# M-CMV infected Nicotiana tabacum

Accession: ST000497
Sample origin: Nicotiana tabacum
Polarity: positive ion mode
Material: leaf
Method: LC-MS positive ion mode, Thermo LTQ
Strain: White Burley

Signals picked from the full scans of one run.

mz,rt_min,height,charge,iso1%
237.1,2.94,1.2e4,-,-
309.0,2.94,1.2e4,-,-
445.4,2.94,5.2e4,1,23
423.2,2.94,4.7e4,1,29
270.3,2.94,1.8e4,-,-
368.1,2.94,1.8e4,-,-
404.1,2.95,3.9e4,1,31
392.1,2.95,2.2e4,-,-
354.2,2.95,1.5e4,-,-
360.1,2.96,4.3e4,-,-
528.2,2.96,1.7e4,1,46
359.4,2.96,1.6e4,-,-
313.8,2.96,1.5e4,-,-
354.0,2.96,1.3e4,-,-
476.1,2.96,1.2e4,-,-
480.1,2.96,1.2e4,-,-
399.3,2.96,3.3e4,-,-
263.1,2.96,2.5e4,-,-
291.2,2.96,1.3e4,-,-
415.5,2.96,1.2e4,-,-
782.3,2.96,1.1e4,-,-
364.1,2.97,1.3e4,-,-
431.3,2.98,3.3e4,-,-
375.2,2.98,2.7e4,-,-
510.8,2.98,2.4e4,1,48
426.2,2.98,1.7e4,-,-
82.2,2.98,1.4e4,-,-
381.3,2.98,1.2e4,-,-
612.3,2.98,1.1e4,-,-
626.9,2.98,5.7e4,1,43
523.9,2.98,5.7e4,-,-
629.1,2.98,5.4e4,1,44
316.9,2.98,5.0e4,1,22
588.0,2.98,2.0e4,1,54
512.9,2.98,1.9e4,1,30
732.5,2.98,1.7e4,-,-
783.3,2.98,1.2e4,-,-
508.6,2.98,1.1e4,-,-
486.3,2.99,6.4e4,-,-
628.9,2.99,6.0e4,1,40
521.8,2.99,5.7e4,1,36
277.5,2.99,5.3e4,-,-
318.8,2.99,5.0e4,1,18
275.5,2.99,4.1e4,-,-
316.3,2.99,1.8e4,-,-
785.9,2.99,1.8e4,-,-
473.7,2.99,1.7e4,-,-
595.1,2.99,1.6e4,-,-
443.3,2.99,1.5e4,-,-
238.2,2.99,1.5e4,-,-
592.4,2.99,1.4e4,-,-
273.7,2.99,1.4e4,-,-
789.1,2.99,1.3e4,-,-
798.0,2.99,1.3e4,-,-
784.5,2.99,1.2e4,-,-
374.4,3.00,4.7e4,-,-
253.2,3.00,2.5e4,-,-
590.1,3.00,1.9e4,-,-
494.0,3.00,1.5e4,-,-
546.4,3.00,1.5e4,-,-
757.9,3.00,1.2e4,-,-
216.2,3.00,3.5e4,-,-
346.2,3.00,2.3e4,-,-
211.1,3.00,2.1e4,-,-
524.9,3.00,1.8e4,-,-
369.2,3.00,1.6e4,-,-
575.8,3.00,1.6e4,-,-
255.3,3.00,1.4e4,-,-
376.2,3.00,1.4e4,-,-
351.2,3.00,1.4e4,-,-
427.7,3.00,1.4e4,-,-
413.4,3.00,1.2e4,-,-
633.2,3.00,1.1e4,-,-
409.3,3.01,3.6e4,1,25
580.5,3.01,1.9e4,-,-
484.0,3.01,1.2e4,-,-
387.0,3.02,6.5e4,1,30
404.1,3.02,2.4e4,-,-
518.6,3.02,1.1e4,-,-
215.1,3.03,3.6e4,-,-
389.2,3.03,2.4e4,-,-
314.0,3.03,1.4e4,-,-
464.2,3.03,1.3e4,-,-
440.6,3.03,1.1e4,-,-
414.1,3.03,6.0e4,-,-
519.2,3.03,4.3e4,1,30
415.1,3.03,4.1e4,-,-
392.1,3.03,3.6e4,-,-
220.1,3.03,3.5e4,-,-
313.2,3.03,2.2e4,-,-
393.2,3.03,2.1e4,-,-
416.2,3.03,1.9e4,1,36
601.6,3.03,1.4e4,-,-
328.1,3.03,1.2e4,-,-
142.1,3.04,6.2e4,-,-
454.3,3.04,3.9e4,1,21
212.2,3.04,2.9e4,-,-
559.3,3.04,1.9e4,1,53
80.2,3.04,1.8e4,-,-
536.1,3.04,1.7e4,-,-
505.4,3.04,1.5e4,-,-
330.3,3.05,2.1e4,-,-
606.0,3.05,1.7e4,-,-
113.1,3.05,1.4e4,-,-
343.3,3.05,1.2e4,-,-
384.5,3.05,1.2e4,-,-
405.5,3.05,6.5e4,-,-
209.2,3.05,4.6e4,-,-
260.1,3.05,4.0e4,-,-
148.0,3.05,2.2e4,-,-
225.2,3.05,2.0e4,-,-
794.1,3.05,1.3e4,1,46
236.4,3.05,1.2e4,-,-
403.2,3.06,1.5e4,-,-
300.2,3.06,1.5e4,-,-
295.7,3.07,5.1e4,-,-
85.1,3.07,3.0e4,-,-
303.4,3.07,2.0e4,-,-
252.3,3.07,1.8e4,-,-
307.3,3.07,1.7e4,-,-
337.2,3.07,1.2e4,-,-
138.1,3.08,6.3e4,-,-
256.2,3.08,2.5e4,-,-
309.2,3.08,1.5e4,-,-
258.2,3.08,1.5e4,-,-
162.0,3.08,4.3e4,-,-
496.4,3.08,3.8e4,-,-
497.5,3.08,2.1e4,1,45
375.3,3.08,1.6e4,-,-
308.6,3.08,1.3e4,-,-
638.2,3.08,1.1e4,-,-
176.1,3.09,2.3e4,-,-
177.1,3.09,1.2e4,-,-
294.4,3.09,1.2e4,-,-
736.3,3.10,4.4e4,-,-
352.1,3.10,2.0e4,-,-
311.3,3.10,1.2e4,-,-
182.1,3.11,5.3e4,-,-
668.9,3.11,3.2e4,-,-
223.1,3.11,2.2e4,-,-
266.2,3.12,5.8e4,1,28
432.1,3.12,2.3e4,-,-
290.2,3.12,2.2e4,-,-
158.2,3.12,1.7e4,-,-
271.2,3.12,1.7e4,-,-
462.3,3.12,1.3e4,-,-
478.1,3.12,1.3e4,-,-
445.5,3.12,1.3e4,-,-
317.4,3.12,1.2e4,-,-
293.3,3.12,1.1e4,-,-
123.1,3.13,2.0e4,-,-
106.9,3.13,1.6e4,-,-
495.0,3.13,1.5e4,1,38
282.2,3.13,1.4e4,-,-
330.0,3.13,1.2e4,-,-
346.3,3.14,4.1e4,-,-
295.3,3.14,3.5e4,-,-
418.2,3.14,2.9e4,1,36
347.4,3.14,2.8e4,-,-
132.1,3.14,1.9e4,-,-
442.3,3.14,1.8e4,-,-
233.2,3.14,1.5e4,-,-
368.2,3.14,1.5e4,-,-
342.3,3.14,1.4e4,-,-
417.6,3.14,1.3e4,-,-
126.1,3.14,1.2e4,-,-
437.3,3.14,2.3e4,-,-
127.1,3.14,1.7e4,-,-
484.2,3.14,1.2e4,-,-
355.9,3.16,4.5e4,1,20
257.2,3.16,3.3e4,-,-
411.4,3.16,1.4e4,-,-
361.3,3.16,1.4e4,-,-
476.4,3.17,6.8e4,1,36
559.4,3.17,5.9e4,1,25
432.1,3.17,3.4e4,-,-
553.6,3.17,2.9e4,-,-
340.2,3.17,2.0e4,-,-
349.3,3.17,1.4e4,-,-
552.6,3.17,1.4e4,-,-
345.4,3.17,1.3e4,-,-
400.3,3.18,2.0e4,-,-
486.6,3.18,1.8e4,-,-
324.2,3.18,1.3e4,-,-
323.3,3.18,1.2e4,-,-
89.1,3.18,1.1e4,-,-
193.1,3.19,5.6e4,-,-
296.0,3.19,2.8e4,-,-
260.2,3.19,1.8e4,-,-
600.5,3.19,1.6e4,1,41
297.0,3.19,1.3e4,-,-
554.1,3.20,5.2e4,1,26
654.4,3.21,1.1e4,-,-
436.2,3.21,1.1e4,-,-
517.0,3.21,3.2e4,-,-
710.5,3.21,1.5e4,-,-
248.1,3.21,1.3e4,-,-
321.9,3.21,1.1e4,-,-
171.1,3.22,4.1e4,-,-
538.3,3.22,2.7e4,-,-
511.1,3.22,2.2e4,-,-
299.2,3.22,1.9e4,-,-
276.1,3.22,1.8e4,-,-
290.1,3.22,1.7e4,-,-
155.1,3.22,1.6e4,-,-
470.5,3.22,1.4e4,-,-
757.2,3.22,1.3e4,-,-
156.1,3.22,4.2e4,-,-
348.2,3.22,3.6e4,-,-
511.6,3.22,3.0e4,-,-
726.5,3.22,2.6e4,1,35
378.9,3.22,2.5e4,-,-
537.4,3.22,1.7e4,-,-
262.2,3.22,1.6e4,-,-
418.0,3.22,1.3e4,-,-
539.6,3.22,1.2e4,-,-
298.1,3.23,1.3e4,-,-
872.1,3.24,1.5e4,-,-
472.4,3.24,1.4e4,-,-
359.3,3.24,1.3e4,-,-
347.3,3.25,3.3e4,-,-
700.2,3.25,2.4e4,-,-
346.2,3.25,1.9e4,-,-
516.3,3.25,1.8e4,-,-
400.3,3.25,1.4e4,-,-
190.1,3.25,2.7e4,-,-
434.3,3.25,1.7e4,-,-
397.1,3.25,1.7e4,1,33
249.1,3.25,1.4e4,-,-
296.8,3.25,1.3e4,-,-
458.1,3.25,1.2e4,-,-
512.4,3.25,1.2e4,-,-
630.8,3.26,4.7e4,-,-
518.9,3.26,3.8e4,1,32
231.1,3.26,3.5e4,-,-
390.6,3.26,1.9e4,-,-
405.3,3.26,1.7e4,-,-
368.3,3.26,1.7e4,1,35
497.4,3.26,1.4e4,1,33
518.2,3.26,1.3e4,-,-
350.3,3.26,1.3e4,-,-
550.1,3.26,1.2e4,-,-
493.3,3.26,1.2e4,-,-
333.1,3.26,1.2e4,-,-
946.0,3.26,1.2e4,-,-
439.3,3.26,1.2e4,-,-
423.3,3.27,3.0e4,1,22
85.0,3.27,2.7e4,-,-
487.1,3.27,2.5e4,-,-
492.3,3.27,1.7e4,-,-
269.2,3.27,1.6e4,-,-
945.4,3.27,1.6e4,-,-
228.1,3.27,1.5e4,-,-
189.0,3.27,5.8e4,-,-
295.3,3.27,4.7e4,-,-
296.2,3.27,3.8e4,-,-
293.2,3.27,1.5e4,-,-
520.4,3.28,6.6e4,1,37
540.2,3.28,6.1e4,-,-
226.2,3.28,3.8e4,-,-
194.2,3.28,2.7e4,-,-
257.1,3.28,2.1e4,-,-
297.2,3.28,1.6e4,-,-
240.1,3.29,4.3e4,-,-
268.2,3.29,3.6e4,-,-
250.2,3.29,2.0e4,-,-
404.4,3.29,1.7e4,-,-
457.8,3.29,1.4e4,-,-
273.2,3.29,1.2e4,-,-
458.7,3.29,6.0e4,1,21
481.3,3.29,2.8e4,1,32
404.1,3.29,2.4e4,-,-
250.9,3.29,2.1e4,-,-
438.2,3.29,1.9e4,-,-
380.4,3.29,1.2e4,-,-
452.2,3.29,1.2e4,-,-
644.3,3.30,1.9e4,-,-
264.1,3.30,1.2e4,-,-
462.0,3.31,2.5e4,-,-
242.0,3.32,5.1e4,1,23
247.2,3.32,3.9e4,-,-
288.2,3.32,2.7e4,-,-
463.4,3.32,1.9e4,-,-
207.1,3.32,1.8e4,-,-
248.2,3.32,1.4e4,-,-
313.3,3.32,1.2e4,-,-
289.2,3.32,1.1e4,-,-
524.3,3.32,1.1e4,-,-
374.2,3.32,3.1e4,1,37
379.3,3.32,1.3e4,-,-
337.3,3.33,2.0e4,-,-
233.4,3.34,2.8e4,-,-
406.2,3.34,1.5e4,-,-
441.2,3.34,1.2e4,-,-
364.3,3.35,2.0e4,-,-
294.2,3.35,1.7e4,-,-
341.7,3.35,1.5e4,-,-
686.3,3.35,1.3e4,-,-
290.2,3.35,1.2e4,-,-
726.4,3.35,3.3e4,1,42
316.3,3.35,1.4e4,-,-
100.1,3.35,1.3e4,-,-
315.2,3.36,2.1e4,-,-
302.1,3.37,5.0e4,-,-
307.2,3.37,2.4e4,-,-
435.4,3.37,1.4e4,-,-
427.6,3.37,1.2e4,-,-
642.0,3.37,1.1e4,-,-
430.3,3.38,1.4e4,-,-
564.4,3.38,3.9e4,1,23
229.1,3.38,2.7e4,-,-
268.2,3.38,2.6e4,-,-
262.2,3.38,1.6e4,-,-
273.2,3.38,1.3e4,-,-
340.2,3.38,1.2e4,-,-
343.3,3.39,4.5e4,-,-
463.4,3.39,1.8e4,1,37
560.3,3.39,1.2e4,-,-
295.9,3.40,3.4e4,-,-
535.6,3.41,4.8e4,-,-
246.0,3.41,2.0e4,-,-
329.5,3.41,1.4e4,-,-
444.3,3.41,1.4e4,-,-
538.1,3.41,5.6e4,1,28
535.9,3.41,5.6e4,1,19
246.2,3.41,3.1e4,-,-
357.2,3.41,1.9e4,-,-
458.3,3.41,1.8e4,-,-
543.3,3.41,1.4e4,-,-
541.4,3.41,1.4e4,-,-
449.4,3.41,1.3e4,-,-
410.5,3.41,1.2e4,1,40
510.5,3.41,1.2e4,-,-
431.4,3.41,1.2e4,-,-
244.2,3.41,1.1e4,-,-
94.1,3.42,3.6e4,-,-
552.2,3.42,2.1e4,1,51
251.3,3.42,1.2e4,-,-
412.4,3.42,1.2e4,-,-
908.5,3.42,1.2e4,-,-
247.2,3.42,1.2e4,-,-
616.4,3.42,1.2e4,1,50
446.5,3.42,1.1e4,-,-
718.1,3.43,5.1e4,1,37
473.5,3.43,4.6e4,1,37
272.2,3.43,3.0e4,-,-
873.5,3.43,1.8e4,1,35
233.3,3.43,1.8e4,-,-
384.0,3.43,1.7e4,-,-
303.4,3.44,5.5e4,-,-
174.1,3.44,2.1e4,-,-
325.3,3.44,1.8e4,-,-
284.2,3.44,1.3e4,-,-
173.1,3.45,4.1e4,-,-
442.9,3.45,1.2e4,-,-
224.1,3.46,2.8e4,-,-
258.1,3.46,2.1e4,1,20
297.0,3.46,1.4e4,-,-
105.2,3.47,4.9e4,-,-
219.1,3.47,3.4e4,-,-
309.3,3.47,2.0e4,-,-
242.2,3.47,1.7e4,-,-
359.3,3.47,1.2e4,-,-
313.2,3.47,3.6e4,-,-
146.1,3.47,2.6e4,-,-
608.5,3.47,2.3e4,1,29
286.2,3.47,2.2e4,-,-
191.1,3.47,1.7e4,-,-
228.2,3.47,1.6e4,-,-
491.3,3.47,1.6e4,-,-
175.1,3.47,1.5e4,-,-
331.3,3.48,3.1e4,-,-
379.2,3.48,3.1e4,-,-
508.3,3.48,1.5e4,-,-
361.4,3.48,1.4e4,-,-
108.0,3.48,1.2e4,-,-
378.2,3.49,3.8e4,-,-
331.2,3.49,3.7e4,-,-
383.4,3.49,2.2e4,-,-
377.2,3.49,2.0e4,-,-
407.3,3.49,1.9e4,-,-
454.1,3.49,1.5e4,-,-
384.4,3.49,1.5e4,-,-
274.2,3.49,1.3e4,-,-
362.3,3.49,1.3e4,-,-
376.2,3.49,1.2e4,-,-
232.1,3.49,3.0e4,-,-
482.3,3.49,2.2e4,-,-
487.5,3.49,1.8e4,-,-
382.2,3.49,1.2e4,-,-
538.1,3.50,4.2e4,1,28
292.3,3.51,2.4e4,-,-
208.1,3.51,1.8e4,-,-
537.2,3.51,1.4e4,-,-
90.1,3.52,3.8e4,-,-
128.0,3.52,1.1e4,-,-
305.2,3.53,5.3e4,-,-
327.2,3.53,2.4e4,-,-
213.1,3.53,2.4e4,-,-
322.1,3.53,2.1e4,-,-
